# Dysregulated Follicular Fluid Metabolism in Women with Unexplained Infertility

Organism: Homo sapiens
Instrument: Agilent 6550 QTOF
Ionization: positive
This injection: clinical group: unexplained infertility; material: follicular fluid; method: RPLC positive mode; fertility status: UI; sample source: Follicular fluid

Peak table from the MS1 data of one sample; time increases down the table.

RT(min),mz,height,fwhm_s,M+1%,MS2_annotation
7.60,358.2923,2.9e4,47,22,
7.65,412.2851,2.7e4,36,-,
7.72,370.2929,1.3e5,38,20,
7.76,302.3035,3.7e4,39,18,
7.76,255.0821,2.3e4,42,19,
7.76,335.2770,1.9e4,35,22,
7.81,447.3071,2.0e4,39,34,
7.93,271.2044,3.1e5,38,19,C19H27O+
7.93,445.2924,4.1e4,40,30,
7.93,476.3699,2.2e4,67,38,
7.93,379.2995,1.6e4,50,26,
7.99,395.2921,2.7e4,45,-,
7.99,357.2757,2.1e4,44,-,
8.05,279.2298,3.1e4,45,21,
8.12,396.3072,2.5e4,38,-,
8.12,295.2250,2.5e4,38,17,
8.12,277.2145,2.4e4,44,21,
8.17,468.3068,5.3e5,34,22,LPC 14:0; C22H46NO7P [M+H]+
8.17,490.2874,4.4e4,31,25,
8.23,372.3086,5.0e4,34,24,
8.23,253.1936,2.3e4,50,24,
8.23,429.2612,2.1e4,34,35,
8.28,399.3238,1.7e5,30,25,C27H43O2+
8.28,397.3076,6.2e4,34,-,
8.28,462.3909,4.9e4,30,31,
8.28,437.2999,3.4e4,26,29,
8.28,381.3123,2.2e4,34,33,
8.33,439.3158,6.7e4,26,30,
8.33,429.2977,5.7e4,30,30,
8.33,342.2041,2.6e4,30,-,
8.39,516.3031,5.0e4,22,24,
8.39,460.3754,4.8e4,30,30,
8.39,458.3584,3.6e4,34,31,
8.39,512.3311,2.2e4,32,-,
8.44,494.3224,8.0e5,26,23,
8.44,413.3029,1.6e5,37,-,C27H41O3+
8.44,415.3183,1.4e5,29,27,C27H43O3+
8.44,431.3126,6.9e4,71,-,
8.44,443.2770,6.4e4,22,29,
8.44,398.3227,5.7e4,22,-,
